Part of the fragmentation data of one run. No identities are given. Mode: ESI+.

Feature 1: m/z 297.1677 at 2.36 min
297.167 (100), 203.076 (33), 149.060 (25), 191.107 (22), 245.119 (17), 173.059 (11), 295.113 (10), 131.049 (10), 185.063 (10), 295.145 (10), 133.050 (9), 143.095 (8), 250.079 (7), 263.131 (7), 211.083 (6), 203.105 (6), 282.136 (6), 270.127 (6), 137.021 (6), 253.129 (6), 157.968 (5), 291.098 (5)

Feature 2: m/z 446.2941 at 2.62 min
89.058 (100), 429.267 (64), 446.291 (55), 133.085 (51), 177.112 (47), 134.089 (20), 430.269 (18), 221.137 (14), 167.075 (12), 119.085 (11), 279.179 (11), 195.117 (11), 241.083 (11), 288.120 (11), 317.102 (11), 338.138 (11), 97.064 (10), 207.103 (10), 326.680 (10), 86.069 (9), 251.124 (9), 145.064 (9)

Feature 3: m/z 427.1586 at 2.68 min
427.158 (100), 131.083 (9), 425.207 (8), 203.052 (8), 185.048 (8), 425.239 (8), 339.109 (7), 247.132 (7), 367.138 (7), 265.097 (6), 209.081 (6), 367.160 (6), 139.106 (6), 201.058 (6), 250.131 (6), 200.056 (5), 275.099 (5), 326.096 (5), 193.037 (5), 206.095 (5), 389.218 (5), 213.095 (5)

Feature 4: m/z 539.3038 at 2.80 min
539.305 (100), 181.051 (17), 267.159 (10), 197.080 (4), 325.089 (3), 343.105 (3), 293.133 (3), 182.053 (2), 268.164 (2), 537.285 (2), 199.060 (2), 315.153 (1), 295.117 (1), 219.102 (1), 155.073 (1), 291.117 (1), 151.041 (1), 207.098 (1), 339.177 (1), 493.509 (1), 294.138 (1), 297.156 (1)

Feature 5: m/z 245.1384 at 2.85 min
125.094 (100), 198.183 (67), 189.119 (46), 183.111 (33), 97.103 (31), 161.063 (27), 227.156 (24), 96.054 (23), 198.068 (23), 209.088 (22), 87.045 (21), 207.053 (21), 208.145 (21), 219.149 (20), 164.082 (19), 112.076 (19), 98.107 (17), 191.109 (17), 199.131 (17), 179.028 (16), 227.131 (16), 106.979 (15)

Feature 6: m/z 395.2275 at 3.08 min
133.084 (100), 144.078 (90), 89.060 (82), 166.089 (63), 393.188 (46), 188.102 (44), 177.112 (37), 210.115 (26), 155.105 (25), 221.144 (20), 359.254 (19), 262.156 (19), 349.163 (18), 181.050 (17), 265.169 (16), 387.198 (15), 378.180 (15), 80.053 (14), 195.090 (14), 124.086 (13), 265.137 (13), 127.110 (13)

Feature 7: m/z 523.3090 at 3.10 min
523.308 (100), 181.049 (24), 521.238 (7), 521.297 (7), 185.083 (6), 199.059 (6), 182.052 (5), 153.052 (4), 267.156 (4), 325.092 (3), 343.106 (3), 151.039 (3), 283.153 (2), 507.295 (2), 307.152 (2), 180.977 (2), 279.092 (2), 521.168 (2), 269.153 (2), 123.079 (2), 237.112 (2), 267.075 (2)

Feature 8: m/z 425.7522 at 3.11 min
188.103 (100), 133.085 (78), 417.242 (68), 166.089 (68), 89.058 (67), 177.113 (51), 210.116 (48), 406.250 (29), 423.195 (29), 221.141 (25), 417.744 (23), 155.100 (21), 144.077 (18), 207.050 (18), 329.189 (16), 175.102 (15), 405.072 (15), 423.239 (15), 178.120 (14), 223.134 (14), 424.247 (14), 309.194 (14)

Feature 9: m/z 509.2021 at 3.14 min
181.049 (100), 343.105 (13), 182.054 (10), 199.061 (9), 325.092 (7), 140.047 (3), 344.106 (3)

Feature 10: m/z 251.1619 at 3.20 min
251.161 (100), 205.124 (15), 223.126 (10), 85.028 (9), 92.058 (8), 135.078 (8), 158.998 (8), 97.065 (8), 107.085 (8), 89.051 (8), 120.081 (7), 146.074 (7), 195.117 (7), 109.067 (6), 238.989 (6), 145.094 (6), 161.058 (6), 231.060 (6), 150.126 (6), 128.077 (5), 152.071 (5), 141.122 (5)

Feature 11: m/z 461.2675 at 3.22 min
89.059 (100), 133.087 (98), 177.113 (85), 166.089 (48), 188.103 (43), 221.139 (35), 232.129 (24), 199.125 (22), 461.263 (20), 210.118 (18), 283.174 (17), 254.141 (11), 265.161 (11), 144.073 (10), 90.063 (9), 175.096 (9), 155.096 (9), 458.788 (9), 459.292 (8), 183.098 (8), 303.137 (8), 167.021 (7)

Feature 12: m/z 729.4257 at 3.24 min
729.424 (100), 727.239 (3), 233.120 (2), 727.405 (2), 375.151 (2), 383.180 (2), 351.216 (1), 381.191 (1), 407.222 (1), 371.141 (1), 419.240 (1), 321.123 (1), 669.652 (1), 317.076 (1), 361.067 (1), 665.243 (1), 469.261 (1), 687.176 (1), 705.181 (1), 726.385 (1), 284.093 (1), 319.106 (1)

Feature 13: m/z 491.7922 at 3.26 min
89.058 (100), 177.111 (95), 133.086 (79), 483.277 (62), 188.103 (50), 166.090 (44), 254.143 (33), 87.043 (32), 491.789 (30), 210.118 (29), 265.144 (28), 483.772 (23), 472.288 (22), 276.161 (18), 232.132 (17), 381.120 (16), 329.197 (15), 298.156 (14), 215.012 (14), 253.095 (13), 155.067 (13), 181.051 (13)

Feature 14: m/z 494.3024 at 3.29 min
133.085 (100), 177.113 (76), 89.060 (60), 155.100 (50), 221.138 (31), 199.127 (19), 124.080 (19), 267.157 (13), 168.106 (13), 491.273 (12), 80.054 (11), 146.096 (10), 491.213 (8), 243.155 (7), 287.186 (7), 90.063 (6), 309.189 (6), 142.091 (6), 327.194 (5), 175.097 (5), 181.085 (5), 353.212 (5)

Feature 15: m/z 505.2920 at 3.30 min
133.086 (100), 89.060 (77), 177.113 (44), 166.090 (43), 221.138 (30), 188.106 (27), 155.099 (25), 144.078 (21), 210.118 (17), 265.168 (15), 232.130 (15), 254.138 (10), 503.226 (9), 178.120 (9), 199.123 (8), 262.141 (8), 502.770 (7), 267.088 (7), 280.143 (7), 489.202 (7), 461.806 (7), 494.318 (7)

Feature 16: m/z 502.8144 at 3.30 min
89.058 (100), 177.112 (90), 133.085 (87), 199.126 (41), 501.258 (34), 188.105 (33), 166.092 (32), 144.076 (26), 254.144 (19), 221.140 (17), 467.309 (15), 117.090 (14), 102.069 (14), 436.221 (11), 257.070 (11), 207.134 (11), 295.693 (11), 210.112 (10), 223.146 (9), 501.140 (9), 97.061 (8), 243.149 (8)

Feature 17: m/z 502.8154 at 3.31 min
133.086 (100), 89.058 (80), 166.090 (67), 177.110 (54), 188.103 (53), 221.133 (34), 175.095 (28), 199.120 (22), 210.118 (19), 85.062 (17), 277.138 (16), 102.067 (15), 146.094 (15), 254.138 (14), 265.162 (14), 449.248 (14), 276.164 (13), 415.257 (13), 124.081 (13), 222.139 (13), 155.099 (12), 461.262 (12)

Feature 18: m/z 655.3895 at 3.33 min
655.387 (100), 653.317 (7), 653.358 (5), 181.048 (5), 133.087 (5), 167.067 (4), 307.176 (4), 648.873 (4), 343.098 (3), 351.211 (3), 295.150 (3), 325.164 (3), 339.143 (3), 350.173 (3), 355.129 (3), 279.081 (3), 483.200 (3), 345.140 (3), 282.044 (3), 309.168 (3), 652.455 (3), 245.130 (2)

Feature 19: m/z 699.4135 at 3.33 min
699.414 (100), 181.049 (17), 697.371 (4), 184.078 (4), 343.109 (3), 697.408 (3), 89.059 (2), 497.160 (2), 179.068 (2), 307.103 (2), 442.246 (2), 661.956 (2), 125.018 (2), 211.147 (2), 421.954 (2), 283.141 (2), 321.163 (2), 391.227 (2), 530.197 (2), 335.152 (1), 696.347 (1), 696.427 (1)

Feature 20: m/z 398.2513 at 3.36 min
133.085 (100), 89.058 (70), 177.113 (69), 155.099 (58), 199.125 (36), 102.068 (26), 183.101 (20), 396.207 (20), 80.053 (19), 361.197 (16), 347.177 (15), 249.112 (14), 171.069 (14), 209.081 (13), 265.169 (13), 223.135 (13), 337.189 (13), 361.241 (13), 261.044 (13), 181.069 (12), 146.095 (12), 89.074 (11)

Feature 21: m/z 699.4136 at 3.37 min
699.416 (100), 697.245 (60), 181.051 (9), 343.109 (5), 697.391 (5), 697.184 (4), 219.105 (3), 494.184 (3), 696.471 (3), 564.241 (2), 614.826 (2), 534.727 (2), 321.109 (2), 289.184 (2), 314.060 (2), 477.674 (2), 133.086 (2), 309.161 (2), 696.372 (2), 124.042 (2), 332.165 (2), 480.297 (2)

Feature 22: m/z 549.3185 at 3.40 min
166.092 (100), 89.061 (70), 177.109 (60), 133.086 (54), 210.115 (38), 547.203 (25), 111.073 (23), 322.173 (22), 223.089 (22), 243.147 (22), 267.162 (22), 233.134 (21), 144.074 (21), 221.137 (20), 233.081 (18), 546.242 (17), 131.098 (16), 137.131 (16), 529.290 (16), 547.285 (16), 547.245 (16), 251.131 (15)

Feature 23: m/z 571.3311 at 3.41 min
184.073 (100), 133.087 (58), 177.112 (45), 89.058 (37), 571.331 (27), 254.141 (22), 188.105 (22), 166.090 (20), 210.116 (19), 221.137 (18), 232.128 (15), 569.339 (15), 568.288 (13), 124.998 (13), 144.078 (11), 117.088 (8), 207.105 (7), 185.078 (7), 225.113 (7), 347.164 (6), 568.853 (6), 287.180 (6)

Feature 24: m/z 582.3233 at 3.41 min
582.322 (100), 580.342 (13), 579.842 (9), 579.314 (8), 184.075 (7), 579.344 (7), 571.333 (7), 133.087 (6), 232.136 (6), 89.061 (5), 254.144 (4), 571.829 (4), 209.078 (3), 181.048 (3), 221.136 (3), 166.090 (2), 572.345 (2), 580.268 (2), 188.106 (2), 87.047 (2), 155.106 (2), 177.105 (2)

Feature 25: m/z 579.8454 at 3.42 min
571.335 (100), 89.058 (95), 133.083 (80), 571.826 (71), 568.856 (55), 577.270 (54), 199.130 (53), 254.138 (52), 577.359 (43), 210.117 (38), 232.128 (36), 276.156 (34), 166.084 (28), 267.131 (27), 296.698 (27), 561.343 (27), 137.061 (26), 215.141 (26), 188.106 (25), 570.309 (25), 177.112 (25), 335.190 (25)

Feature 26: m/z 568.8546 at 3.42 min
184.073 (100), 89.058 (66), 133.086 (52), 177.114 (47), 567.312 (40), 221.139 (27), 188.103 (23), 254.143 (17), 232.125 (16), 210.116 (15), 566.333 (11), 144.077 (11), 124.082 (10), 166.092 (10), 568.853 (10), 181.052 (9), 560.836 (9), 309.184 (9), 566.269 (8), 137.053 (8), 117.092 (8), 265.160 (8)

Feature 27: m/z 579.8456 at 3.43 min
133.085 (100), 571.833 (83), 579.841 (81), 177.111 (60), 89.059 (54), 276.158 (45), 87.047 (39), 568.857 (39), 232.126 (33), 221.139 (32), 184.072 (32), 578.258 (31), 243.154 (29), 577.309 (28), 569.354 (27), 155.094 (25), 125.058 (25), 353.144 (24), 572.335 (24), 267.149 (22), 185.090 (21), 333.169 (21)

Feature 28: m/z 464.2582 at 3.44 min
464.259 (100), 461.756 (14), 461.247 (12), 133.083 (11), 89.059 (8), 155.101 (7), 188.103 (7), 177.110 (6), 147.098 (5), 249.114 (5), 102.064 (5), 462.260 (5), 195.119 (5), 221.137 (4), 161.096 (4), 317.164 (4), 181.083 (4), 369.227 (4), 205.115 (4), 381.191 (4), 190.117 (4), 144.078 (4)

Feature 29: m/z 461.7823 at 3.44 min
133.088 (100), 107.049 (59), 188.103 (54), 89.062 (49), 144.078 (46), 177.112 (44), 349.202 (39), 459.231 (39), 232.130 (35), 234.117 (35), 185.110 (34), 182.117 (32), 283.171 (31), 317.139 (30), 432.726 (30), 139.116 (29), 459.188 (28), 191.102 (26), 403.249 (25), 364.696 (24), 210.112 (23), 141.074 (22)

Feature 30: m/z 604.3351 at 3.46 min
604.335 (100), 601.855 (27), 602.353 (13), 593.348 (13), 133.086 (7), 89.060 (6), 601.330 (5), 177.112 (5), 593.858 (5), 602.828 (5), 283.173 (5), 166.091 (3), 351.206 (3), 188.101 (3), 221.138 (3), 339.191 (3), 109.056 (2), 404.149 (2), 569.327 (2), 232.140 (2), 276.148 (2), 437.236 (2)

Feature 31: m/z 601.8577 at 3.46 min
601.857 (100), 133.085 (65), 593.350 (60), 177.112 (40), 593.839 (37), 210.117 (37), 89.060 (33), 590.860 (28), 594.367 (28), 298.674 (26), 599.357 (24), 188.103 (23), 591.860 (23), 599.881 (22), 117.091 (22), 175.096 (22), 591.365 (20), 225.078 (20), 232.124 (19), 599.320 (19), 254.144 (17), 298.175 (17)

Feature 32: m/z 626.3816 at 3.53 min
623.033 (100), 624.034 (31), 133.085 (11), 89.059 (8), 221.134 (4), 541.011 (4), 246.922 (4), 622.025 (4), 394.968 (4), 184.074 (4), 540.010 (3), 102.068 (3), 626.377 (3), 177.114 (3), 351.963 (3), 199.128 (3), 623.365 (3), 229.923 (3), 624.347 (3), 413.983 (2), 287.947 (2), 476.990 (2)

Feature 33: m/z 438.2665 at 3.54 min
89.059 (100), 133.085 (65), 210.116 (29), 436.241 (26), 177.111 (25), 87.043 (24), 144.072 (23), 221.135 (23), 173.095 (20), 265.136 (16), 188.101 (14), 166.093 (13), 191.127 (13), 217.123 (13), 435.236 (13), 222.141 (12), 134.089 (12), 224.136 (12), 355.179 (11), 124.081 (11), 155.099 (10), 279.157 (10)

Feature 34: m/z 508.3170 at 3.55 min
89.060 (100), 133.084 (95), 177.115 (81), 505.281 (33), 85.066 (29), 87.044 (28), 199.123 (24), 489.242 (23), 147.102 (22), 335.183 (21), 491.246 (21), 155.096 (20), 283.146 (20), 506.737 (19), 209.083 (18), 505.246 (18), 191.132 (17), 168.106 (17), 267.159 (17), 195.109 (15), 254.161 (14), 261.103 (14)

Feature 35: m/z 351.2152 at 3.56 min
351.213 (100), 349.198 (13), 195.101 (1), 85.065 (1), 315.197 (1), 335.186 (1), 155.080 (1), 226.117 (1), 240.124 (1), 202.161 (1), 334.202 (1), 349.116 (1), 197.083 (1), 197.114 (1), 131.083 (1), 275.136 (1), 333.198 (1), 189.128 (1), 107.042 (1), 181.060 (1), 272.183 (1), 208.115 (1)

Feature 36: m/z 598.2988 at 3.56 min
184.074 (100), 598.298 (53), 595.367 (23), 596.369 (11), 596.323 (7), 185.079 (6), 595.277 (5), 125.004 (4), 254.146 (3), 177.112 (3), 353.180 (3), 181.050 (3), 144.078 (2), 428.207 (2), 309.136 (2), 86.096 (2), 315.157 (2)

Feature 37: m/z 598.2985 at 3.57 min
184.073 (100), 598.299 (75), 595.367 (23), 596.358 (11), 185.080 (7), 596.307 (4), 89.060 (4), 133.086 (3), 124.998 (3), 221.137 (2), 143.103 (2), 197.083 (2), 86.096 (2), 225.043 (2), 463.263 (2), 379.208 (2)

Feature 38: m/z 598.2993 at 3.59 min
184.072 (100), 598.301 (55), 595.355 (44), 596.358 (14), 185.076 (8), 481.276 (6), 124.999 (5), 268.164 (4), 329.190 (4), 338.111 (4), 428.214 (4), 595.265 (4), 166.096 (4), 86.097 (4), 159.116 (4), 113.027 (4), 457.114 (3), 549.316 (3), 308.121 (3), 383.080 (3), 181.058 (3), 237.112 (3)

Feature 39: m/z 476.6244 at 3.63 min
89.058 (100), 177.112 (85), 133.087 (74), 155.100 (47), 221.136 (37), 239.148 (25), 168.106 (23), 254.148 (19), 134.086 (16), 144.076 (15), 178.117 (15), 111.075 (15), 217.146 (13), 125.098 (13), 131.077 (12), 164.101 (12), 319.185 (12), 421.193 (12), 282.116 (11), 175.093 (11), 80.053 (11), 125.059 (11)

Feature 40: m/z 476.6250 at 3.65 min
89.059 (100), 133.087 (86), 177.114 (46), 102.067 (33), 155.099 (23), 87.041 (21), 124.082 (17), 162.089 (16), 285.109 (14), 80.054 (13), 215.106 (13), 123.080 (12), 179.136 (12), 191.128 (11), 391.225 (11), 439.237 (11), 142.099 (11), 134.087 (11), 261.140 (11), 135.077 (10), 153.093 (10), 251.083 (10)

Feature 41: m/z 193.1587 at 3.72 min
135.115 (100), 175.150 (56), 133.100 (28), 134.107 (18), 135.043 (17), 119.083 (13), 174.968 (12), 107.072 (11), 136.112 (10), 95.087 (9), 133.052 (9), 151.094 (9), 183.094 (9), 117.038 (8), 103.056 (8), 170.979 (7), 107.087 (7), 174.050 (7), 177.017 (7), 151.116 (6), 169.019 (6), 176.148 (6)

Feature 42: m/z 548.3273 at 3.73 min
133.086 (100), 89.061 (98), 177.114 (72), 188.104 (56), 166.088 (45), 210.115 (31), 144.078 (29), 195.113 (27), 321.169 (27), 265.152 (26), 232.131 (25), 283.176 (25), 221.136 (22), 239.141 (20), 199.123 (19), 545.303 (19), 250.157 (19), 90.064 (18), 228.142 (18), 273.105 (18), 254.152 (17), 155.097 (16)

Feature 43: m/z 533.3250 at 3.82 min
133.079 (100), 177.111 (85), 531.259 (70), 89.058 (61), 188.103 (56), 217.120 (51), 173.101 (50), 202.118 (48), 275.164 (45), 508.281 (40), 529.788 (40), 450.692 (38), 497.280 (38), 175.096 (36), 183.098 (36), 377.189 (36), 197.135 (35), 147.105 (34), 195.113 (34), 305.172 (34), 312.190 (34), 516.269 (34)

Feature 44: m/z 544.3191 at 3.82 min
544.317 (100), 133.088 (27), 541.303 (16), 87.044 (12), 235.138 (11), 103.075 (9), 89.057 (9), 151.113 (9), 177.114 (9), 184.120 (9), 505.360 (8), 541.832 (8), 233.108 (7), 132.097 (7), 223.094 (7), 542.618 (7), 99.083 (7), 203.092 (7), 395.211 (7), 533.324 (7), 323.667 (6), 493.309 (6)

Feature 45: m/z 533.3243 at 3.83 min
133.087 (100), 89.058 (80), 177.111 (73), 147.100 (64), 283.171 (61), 243.125 (53), 251.133 (53), 189.120 (52), 217.124 (52), 530.293 (49), 531.291 (48), 167.073 (46), 531.240 (46), 515.268 (44), 312.136 (39), 173.100 (38), 495.277 (38), 309.205 (37), 87.044 (36), 479.302 (36), 166.091 (34), 205.117 (34)

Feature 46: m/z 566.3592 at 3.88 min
563.357 (100), 564.367 (61), 89.062 (38), 177.112 (36), 133.083 (26), 563.313 (26), 564.299 (24), 219.130 (18), 509.266 (18), 199.142 (17), 263.084 (17), 184.127 (16), 564.808 (16), 279.181 (16), 305.129 (16), 351.155 (16), 447.248 (16), 295.147 (16), 505.669 (16), 563.821 (16), 365.235 (15), 157.089 (15)

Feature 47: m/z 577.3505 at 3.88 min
575.319 (100), 133.083 (74), 437.246 (43), 239.140 (41), 574.308 (41), 173.102 (40), 188.104 (34), 134.090 (34), 155.068 (32), 309.163 (31), 321.136 (31), 251.162 (31), 297.158 (31), 381.218 (31), 147.106 (29), 323.185 (29), 575.228 (29), 232.158 (27), 265.163 (27), 337.193 (27), 575.380 (27), 127.108 (26)

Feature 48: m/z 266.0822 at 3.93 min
246.074 (100), 245.077 (77), 180.072 (16), 162.093 (14), 249.120 (12), 135.069 (11), 160.972 (11), 153.093 (9), 264.099 (9), 99.092 (8), 247.087 (8), 113.052 (7), 119.067 (7), 155.108 (7), 183.032 (7), 263.079 (7), 227.067 (7), 122.062 (7), 137.108 (7), 158.975 (7), 187.115 (7), 199.100 (7)

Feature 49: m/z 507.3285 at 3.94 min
505.279 (100), 133.087 (83), 89.061 (63), 199.128 (48), 177.115 (25), 131.068 (22), 504.279 (20), 205.139 (18), 184.116 (17), 191.130 (17), 144.080 (17), 504.313 (17), 326.163 (16), 451.303 (16), 151.082 (16), 239.143 (16), 433.228 (16), 452.265 (16), 175.109 (15), 303.115 (15), 203.030 (15), 324.206 (15)

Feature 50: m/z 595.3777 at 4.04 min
593.331 (100), 89.057 (62), 133.085 (44), 177.113 (25), 124.078 (25), 199.132 (21), 135.082 (14), 592.303 (14), 80.054 (13), 117.093 (13), 195.090 (13), 592.347 (13), 210.114 (12), 279.172 (12), 591.316 (12), 197.131 (12), 379.203 (11), 131.074 (11), 479.251 (11), 239.143 (11), 309.175 (11), 87.046 (10)

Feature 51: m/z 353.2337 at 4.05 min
351.209 (100), 331.094 (31), 175.143 (29), 307.183 (29), 192.063 (26), 329.072 (26), 231.106 (25), 124.078 (24), 288.201 (24), 151.106 (23), 209.111 (23), 217.163 (23), 230.118 (23), 315.161 (23), 333.210 (23), 223.114 (21), 250.837 (21), 225.165 (20), 335.260 (20), 125.067 (19), 141.092 (19), 292.162 (19)

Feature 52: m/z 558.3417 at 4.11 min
133.083 (100), 556.337 (99), 146.096 (88), 125.096 (79), 263.162 (78), 555.266 (75), 166.090 (72), 167.070 (69), 556.296 (68), 555.328 (65), 555.312 (64), 227.169 (62), 149.093 (61), 97.100 (58), 177.124 (56), 138.097 (54), 272.162 (54), 473.300 (54), 227.122 (53), 273.230 (51), 337.203 (51), 355.172 (50)

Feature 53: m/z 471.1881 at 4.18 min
471.187 (100), 245.071 (51), 227.061 (27), 95.084 (26), 469.242 (24), 259.086 (20), 468.259 (20), 453.220 (17), 301.088 (16), 193.079 (15), 189.044 (15), 469.324 (15), 125.059 (14), 154.066 (14), 319.110 (14), 221.078 (14), 469.190 (14), 391.218 (13), 453.265 (13), 191.043 (12), 231.125 (12), 335.177 (12)

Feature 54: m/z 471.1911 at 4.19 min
471.188 (100), 263.075 (15), 301.095 (14), 455.229 (12), 245.072 (11), 87.045 (10), 469.219 (8), 435.266 (8), 251.131 (8), 468.267 (7), 177.116 (7), 429.099 (7), 469.289 (7), 188.095 (7), 267.160 (7), 327.177 (7), 161.087 (6), 452.281 (6), 133.088 (6), 137.098 (6), 453.253 (6), 147.121 (6)

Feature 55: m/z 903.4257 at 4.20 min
471.190 (100), 472.193 (24), 301.095 (18), 455.227 (14), 903.420 (9), 899.506 (8), 901.442 (7), 245.067 (6), 473.258 (6), 901.525 (6), 477.203 (6), 473.195 (5), 489.188 (5), 125.098 (5), 524.353 (5), 219.128 (5), 435.263 (5), 475.195 (5), 457.228 (4), 466.236 (4), 467.267 (4), 472.238 (4)

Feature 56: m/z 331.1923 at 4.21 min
331.191 (100), 203.109 (22), 99.078 (21), 189.114 (20), 183.124 (20), 121.104 (17), 215.110 (14), 295.211 (12), 296.283 (12), 217.115 (12), 313.035 (12), 175.088 (11), 187.113 (11), 314.146 (11), 111.044 (11), 188.157 (11), 83.085 (10), 165.120 (10), 108.084 (9), 144.071 (9), 168.054 (9), 175.070 (9)

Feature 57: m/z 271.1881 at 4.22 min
271.189 (100), 251.125 (11), 111.085 (9), 230.107 (9), 149.179 (8), 249.135 (7), 219.191 (6), 99.039 (6), 207.102 (6), 176.142 (5), 203.078 (5), 259.085 (5), 242.138 (5), 111.070 (5), 132.090 (5), 158.103 (5), 241.088 (5), 147.114 (4), 151.109 (4), 139.052 (4), 217.199 (4), 238.082 (4)

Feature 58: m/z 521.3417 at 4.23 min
519.291 (100), 519.328 (90), 99.043 (25), 101.058 (21), 199.124 (20), 224.138 (19), 518.317 (18), 177.112 (17), 155.108 (16), 351.216 (16), 227.126 (15), 502.298 (15), 519.229 (15), 137.092 (12), 255.171 (12), 271.173 (12), 313.191 (12), 190.125 (12), 193.164 (12), 501.282 (12), 87.042 (11), 89.058 (11)

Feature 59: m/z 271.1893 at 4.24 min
271.188 (100), 234.149 (9), 119.087 (8), 230.995 (7), 235.109 (7), 107.085 (7), 202.090 (6), 249.085 (6), 225.172 (6), 244.109 (6), 227.098 (6), 239.078 (6), 85.065 (5), 99.082 (5), 175.102 (5), 222.007 (5), 259.081 (5), 269.160 (5), 197.049 (5), 227.166 (5), 252.205 (5), 125.106 (4)

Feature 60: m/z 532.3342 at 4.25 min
517.310 (100), 227.045 (94), 89.058 (81), 333.200 (70), 529.293 (66), 137.061 (63), 381.174 (63), 519.324 (61), 530.300 (60), 137.098 (57), 195.100 (54), 417.247 (52), 189.100 (51), 343.155 (50), 495.290 (49), 165.090 (44), 232.999 (44), 249.144 (44), 497.302 (44), 183.105 (43), 373.166 (43), 342.390 (42)

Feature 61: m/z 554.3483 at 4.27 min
551.314 (100), 552.322 (30), 125.060 (17), 225.108 (17), 554.341 (16), 119.082 (16), 133.084 (16), 173.105 (16), 247.133 (16), 167.110 (15), 168.107 (14), 399.210 (13), 243.789 (13), 251.126 (13), 409.229 (13), 183.036 (12), 295.190 (12), 459.277 (12), 157.064 (11), 551.185 (11), 250.117 (11), 324.175 (11)

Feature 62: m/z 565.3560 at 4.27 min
565.352 (100), 563.358 (96), 563.284 (28), 562.344 (19), 133.085 (15), 87.045 (13), 146.093 (10), 193.114 (9), 129.090 (9), 80.058 (9), 293.175 (9), 189.110 (9), 89.060 (8), 175.134 (8), 275.157 (8), 213.143 (8), 213.166 (8), 377.157 (8), 449.227 (8), 562.290 (8), 117.092 (7), 253.153 (7)

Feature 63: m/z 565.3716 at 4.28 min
563.356 (100), 563.287 (29), 562.333 (19), 89.064 (13), 293.168 (12), 349.159 (12), 209.116 (9), 547.297 (9), 387.242 (8), 463.236 (8), 151.113 (8), 217.156 (8), 131.068 (7), 447.270 (7), 121.101 (7), 529.295 (7), 133.090 (6), 228.146 (6), 151.077 (6), 309.190 (6), 177.115 (6), 325.170 (6)
